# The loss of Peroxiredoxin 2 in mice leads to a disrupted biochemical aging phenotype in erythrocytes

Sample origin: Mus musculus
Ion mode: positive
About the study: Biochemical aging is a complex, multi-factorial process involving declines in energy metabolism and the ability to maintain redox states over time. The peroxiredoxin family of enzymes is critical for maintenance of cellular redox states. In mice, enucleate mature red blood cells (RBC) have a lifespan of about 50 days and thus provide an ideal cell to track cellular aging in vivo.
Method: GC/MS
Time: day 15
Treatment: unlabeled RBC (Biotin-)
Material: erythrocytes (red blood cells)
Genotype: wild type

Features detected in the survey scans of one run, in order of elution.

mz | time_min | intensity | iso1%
129.1 | 16.39 | 1.4e5 | -
249.2 | 16.39 | 8.8e4 | -
285.0 | 16.39 | 7.7e4 | -
96.7 | 16.39 | 7.7e4 | -
55.1 | 16.39 | 7.5e4 | -
400.6 | 16.39 | 6.9e4 | -
309.2 | 16.39 | 6.7e4 | -
69.0 | 16.39 | 6.3e4 | -
192.2 | 16.40 | 1.6e5 | -
415.1 | 16.40 | 1.0e5 | -
310.0 | 16.40 | 8.8e4 | -
356.1 | 16.40 | 7.0e4 | -
267.9 | 16.40 | 6.6e4 | -
312.2 | 16.40 | 1.4e5 | -
95.4 | 16.40 | 8.7e4 | -
103.1 | 16.40 | 7.7e4 | -
310.7 | 16.40 | 7.5e4 | -
146.6 | 16.40 | 1.6e5 | -
325.0 | 16.40 | 1.6e5 | -
135.2 | 16.40 | 1.1e5 | -
326.3 | 16.40 | 8.0e4 | -
131.0 | 16.40 | 7.1e4 | -
66.9 | 16.40 | 6.9e4 | -
328.1 | 16.40 | 6.8e4 | -
222.2 | 16.40 | 6.0e4 | -
72.2 | 16.41 | 1.5e5 | -
340.4 | 16.41 | 9.1e4 | -
190.3 | 16.41 | 8.8e4 | -
280.2 | 16.41 | 1.2e5 | -
210.1 | 16.41 | 9.0e4 | -
96.2 | 16.42 | 2.2e5 | -
75.1 | 16.42 | 2.0e5 | -
251.1 | 16.42 | 7.3e4 | -
132.8 | 16.42 | 1.7e5 | -
266.1 | 16.42 | 8.8e4 | -
134.0 | 16.42 | 6.1e4 | -
343.0 | 16.43 | 1.5e5 | -
148.2 | 16.43 | 1.3e5 | -
59.1 | 16.43 | 9.3e4 | -
253.2 | 16.43 | 8.5e4 | -
95.2 | 16.43 | 6.0e4 | -
204.7 | 16.43 | 8.0e4 | -
96.0 | 16.44 | 2.0e5 | -
97.1 | 16.45 | 6.0e4 | -
295.1 | 16.45 | 6.3e4 | -
203.9 | 16.46 | 7.9e4 | -
134.8 | 16.46 | 8.4e4 | -
339.3 | 16.46 | 6.2e4 | -
401.0 | 16.47 | 7.5e4 | -
96.3 | 16.47 | 2.3e5 | -
340.2 | 16.48 | 6.8e4 | -
278.4 | 16.48 | 6.5e4 | -
149.1 | 16.48 | 1.1e5 | -
357.3 | 16.48 | 6.8e4 | -
145.4 | 16.49 | 6.8e4 | -
343.1 | 16.49 | 1.0e5 | -
96.8 | 16.49 | 7.1e4 | -
329.1 | 16.49 | 6.1e4 | -
219.1 | 16.50 | 7.9e4 | -
131.4 | 16.50 | 6.8e4 | -
328.0 | 16.50 | 6.8e4 | -
354.7 | 16.50 | 6.6e4 | -
204.4 | 16.51 | 7.5e4 | -
284.0 | 16.51 | 6.0e4 | -
340.7 | 16.51 | 2.1e5 | -
190.5 | 16.51 | 8.8e4 | -
81.1 | 16.51 | 6.1e4 | -
131.1 | 16.52 | 6.2e4 | -
414.8 | 16.53 | 8.8e4 | -
324.3 | 16.53 | 6.4e4 | -
95.2 | 16.53 | 6.0e4 | -
280.0 | 16.53 | 1.1e5 | -
342.1 | 16.53 | 1.8e5 | -
77.0 | 16.54 | 7.2e4 | -
279.5 | 16.55 | 7.1e4 | -
268.2 | 16.55 | 8.5e4 | -
253.2 | 16.55 | 8.1e4 | -
145.5 | 16.55 | 7.2e4 | -
179.1 | 16.56 | 7.0e4 | -
222.3 | 16.56 | 6.9e4 | -
194.1 | 16.56 | 6.3e4 | -
129.1 | 16.56 | 6.2e4 | -
205.4 | 16.57 | 1.8e5 | -
177.0 | 16.57 | 1.0e5 | -
357.2 | 16.57 | 6.5e4 | -
118.1 | 16.57 | 7.1e4 | -
220.9 | 16.58 | 1.2e5 | -
204.6 | 16.58 | 9.5e4 | -
344.1 | 16.59 | 6.5e4 | -
401.1 | 16.59 | 6.5e4 | -
72.2 | 16.59 | 1.6e5 | -
284.1 | 16.59 | 8.3e4 | -
431.2 | 16.59 | 6.6e4 | -
205.1 | 16.60 | 1.4e5 | -
163.0 | 16.60 | 6.0e4 | -
354.7 | 16.60 | 1.0e5 | -
251.0 | 16.60 | 8.9e4 | -
414.9 | 16.60 | 6.4e4 | -
132.0 | 16.61 | 7.2e4 | -
343.2 | 16.61 | 9.6e4 | -
430.3 | 16.61 | 9.1e4 | -
119.1 | 16.62 | 8.9e4 | -
124.9 | 16.62 | 6.1e4 | -
416.2 | 16.62 | 6.0e4 | -
148.1 | 16.62 | 1.4e5 | -
192.4 | 16.62 | 9.6e4 | -
117.1 | 16.62 | 7.9e4 | -
279.1 | 16.62 | 7.7e4 | -
253.1 | 16.62 | 7.2e4 | -
71.3 | 16.63 | 7.1e4 | -
96.8 | 16.63 | 6.7e4 | -
190.2 | 16.64 | 7.9e4 | -
205.4 | 16.64 | 1.7e5 | -
190.5 | 16.64 | 9.5e4 | -
269.2 | 16.64 | 7.4e4 | 8
132.3 | 16.64 | 6.4e4 | -
283.4 | 16.65 | 1.0e5 | -
95.8 | 16.65 | 1.4e5 | -
165.0 | 16.65 | 6.0e4 | -
280.5 | 16.65 | 2.3e5 | -
340.5 | 16.65 | 1.8e5 | -
342.6 | 16.66 | 1.1e5 | -
279.4 | 16.66 | 7.7e4 | -
253.2 | 16.66 | 6.8e4 | -
356.1 | 16.66 | 9.1e4 | -
102.9 | 16.67 | 7.1e4 | -
283.6 | 16.67 | 6.9e4 | -
265.1 | 16.67 | 1.3e5 | -
195.1 | 16.67 | 6.5e4 | -
77.2 | 16.68 | 6.4e4 | -
72.4 | 16.68 | 2.3e5 | -
132.2 | 16.68 | 6.3e4 | -
429.1 | 16.69 | 1.8e5 | -
280.1 | 16.69 | 8.0e4 | -
356.2 | 16.69 | 6.7e4 | -
131.1 | 16.70 | 6.9e4 | -
146.3 | 16.70 | 1.2e5 | -
177.1 | 16.70 | 1.2e5 | -
222.2 | 16.70 | 7.8e4 | -
328.0 | 16.71 | 6.5e4 | -
357.1 | 16.71 | 6.2e4 | -
72.1 | 16.71 | 1.0e5 | -
134.6 | 16.71 | 7.0e4 | -
278.5 | 16.72 | 6.7e4 | -
415.1 | 16.72 | 1.1e5 | -
355.2 | 16.72 | 1.7e5 | -
326.0 | 16.72 | 8.4e4 | -
251.1 | 16.72 | 6.9e4 | -
250.2 | 16.73 | 8.1e4 | -
72.4 | 16.73 | 1.7e5 | -
179.1 | 16.73 | 7.3e4 | -
210.2 | 16.73 | 7.1e4 | -
340.4 | 16.74 | 1.1e5 | -
132.6 | 16.74 | 1.2e5 | -
324.5 | 16.75 | 6.9e4 | -
204.7 | 16.75 | 6.8e4 | -
205.3 | 16.75 | 1.5e5 | -
343.1 | 16.75 | 1.1e5 | -
268.1 | 16.75 | 7.2e4 | -
130.8 | 16.75 | 6.1e4 | -
265.1 | 16.76 | 1.6e5 | -
295.1 | 16.76 | 7.9e4 | -
401.2 | 16.77 | 7.1e4 | -
323.1 | 16.77 | 6.3e4 | -
340.0 | 16.77 | 6.3e4 | -
430.2 | 16.77 | 1.0e5 | -
55.1 | 16.77 | 6.4e4 | -
135.1 | 16.77 | 1.3e5 | -
121.0 | 16.77 | 7.9e4 | -
190.1 | 16.77 | 6.5e4 | -
145.2 | 16.78 | 8.2e4 | -
428.8 | 16.78 | 1.1e5 | -
134.2 | 16.78 | 6.5e4 | -
249.1 | 16.79 | 1.0e5 | -
355.5 | 16.80 | 7.6e4 | -
266.2 | 16.80 | 7.2e4 | -
399.1 | 16.80 | 6.3e4 | -
97.1 | 16.80 | 6.6e4 | -
66.1 | 16.81 | 7.1e4 | -
279.3 | 16.81 | 6.5e4 | -
131.1 | 16.82 | 7.5e4 | -
146.3 | 16.82 | 1.5e5 | -
204.2 | 16.82 | 9.0e4 | -
357.3 | 16.82 | 6.4e4 | -
325.4 | 16.83 | 9.8e4 | -
206.1 | 16.84 | 2.8e5 | -
428.9 | 16.84 | 8.5e4 | -
253.1 | 16.85 | 6.9e4 | -
132.6 | 16.85 | 1.4e5 | -
178.3 | 16.85 | 6.2e4 | -
339.1 | 16.85 | 6.2e4 | -
325.4 | 16.86 | 1.1e5 | -
343.2 | 16.86 | 8.7e4 | -
70.1 | 16.86 | 6.1e4 | -
59.1 | 16.86 | 1.0e5 | -
251.0 | 16.86 | 7.2e4 | -
163.1 | 16.86 | 6.6e4 | -
265.3 | 16.87 | 9.7e4 | -
132.0 | 16.87 | 7.1e4 | -
193.9 | 16.87 | 6.9e4 | -
